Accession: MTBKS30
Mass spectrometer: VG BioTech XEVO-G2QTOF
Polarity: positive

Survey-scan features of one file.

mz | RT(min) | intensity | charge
603.225 | 2.62 | 1.4e2 | -
510.197 | 2.63 | 3.5e2 | -
229.158 | 2.63 | 3.1e2 | -
515.125 | 2.63 | 2.5e2 | -
193.069 | 2.63 | 1.9e2 | -
692.163 | 2.63 | 1.4e2 | -
111.046 | 2.63 | 1.3e2 | -
510.204 | 2.63 | 2.3e2 | -
454.137 | 2.63 | 2.1e2 | -
202.947 | 2.63 | 2.1e2 | -
375.180 | 2.63 | 2.0e2 | -
690.287 | 2.63 | 1.4e2 | -
110.020 | 2.64 | 3.1e2 | -
454.647 | 2.64 | 1.7e2 | -
169.978 | 2.64 | 2.6e2 | -
115.073 | 2.64 | 2.2e2 | -
660.271 | 2.64 | 1.5e2 | -
202.957 | 2.64 | 1.3e2 | -
709.188 | 2.65 | 3.6e2 | 1
449.048 | 2.65 | 3.3e2 | -
379.060 | 2.65 | 2.8e2 | -
710.205 | 2.65 | 2.2e2 | -
229.153 | 2.65 | 2.1e2 | -
137.056 | 2.65 | 1.7e2 | -
182.116 | 2.65 | 6.3e2 | -
408.013 | 2.65 | 3.9e2 | -
128.951 | 2.65 | 2.7e2 | -
141.959 | 2.65 | 2.6e2 | -
492.156 | 2.65 | 2.2e2 | -
166.090 | 2.65 | 2.0e2 | -
688.171 | 2.65 | 1.7e2 | -
391.049 | 2.65 | 1.5e2 | -
305.162 | 2.65 | 1.4e2 | -
148.059 | 2.65 | 1.4e2 | -
143.042 | 2.65 | 1.3e2 | -
151.077 | 2.66 | 2.0e2 | -
822.295 | 2.67 | 2.8e2 | -
398.146 | 2.67 | 2.7e2 | -
322.191 | 2.67 | 2.2e2 | -
157.049 | 2.67 | 1.9e2 | -
120.997 | 2.67 | 1.7e2 | -
495.233 | 2.69 | 4.0e2 | -
135.044 | 2.69 | 3.5e2 | -
288.019 | 2.69 | 3.2e2 | -
307.078 | 2.69 | 2.3e2 | -
398.051 | 2.69 | 2.1e2 | -
499.118 | 2.69 | 1.9e2 | -
733.162 | 2.69 | 1.8e2 | -
409.021 | 2.69 | 1.8e2 | -
377.083 | 2.69 | 1.6e2 | -
762.107 | 2.71 | 5.4e2 | -
400.162 | 2.71 | 4.8e2 | -
763.108 | 2.71 | 4.6e2 | -
328.127 | 2.71 | 4.3e2 | -
207.100 | 2.71 | 3.6e2 | -
165.052 | 2.71 | 3.5e2 | -
347.135 | 2.71 | 3.0e2 | -
707.186 | 2.71 | 2.8e2 | -
182.985 | 2.71 | 2.5e2 | -
335.078 | 2.71 | 2.4e2 | -
139.038 | 2.71 | 2.1e2 | -
706.174 | 2.71 | 2.0e2 | -
289.113 | 2.71 | 2.0e2 | -
478.171 | 2.73 | 6.4e2 | -
478.162 | 2.73 | 2.2e2 | -
322.181 | 2.73 | 1.3e2 | -
449.203 | 2.74 | 3.8e2 | -
354.095 | 2.74 | 3.4e2 | -
723.180 | 2.74 | 1.4e2 | -
132.043 | 2.77 | 4.7e2 | -
127.037 | 2.77 | 2.2e2 | -
169.979 | 2.77 | 1.5e2 | -
674.145 | 2.78 | 5.1e2 | 1
562.283 | 2.78 | 4.9e2 | -
439.143 | 2.78 | 3.5e2 | 1
692.168 | 2.78 | 3.1e2 | -
676.160 | 2.78 | 1.7e2 | -
458.235 | 2.80 | 5.8e2 | -
658.159 | 2.80 | 5.3e2 | -
121.065 | 2.80 | 4.4e2 | -
213.076 | 2.80 | 3.6e2 | -
146.058 | 2.80 | 3.1e2 | -
506.207 | 2.80 | 3.0e2 | -
472.248 | 2.80 | 1.4e2 | -
120.056 | 2.81 | 3.4e2 | -
164.040 | 2.81 | 2.7e2 | -
556.279 | 2.84 | 4.2e2 | -
158.081 | 2.85 | 4.9e2 | -
453.634 | 2.86 | 1.8e2 | 2
454.143 | 2.86 | 1.4e2 | -
165.054 | 2.87 | 2.8e2 | -
454.642 | 2.87 | 2.5e2 | -
515.119 | 2.87 | 2.1e2 | -
113.964 | 2.87 | 1.7e2 | -
707.175 | 2.90 | 2.5e2 | -
707.207 | 2.90 | 2.0e2 | -
143.034 | 2.90 | 1.3e2 | -
461.192 | 2.92 | 5.4e2 | -
515.126 | 2.92 | 3.4e2 | 1
235.168 | 2.92 | 2.2e2 | -
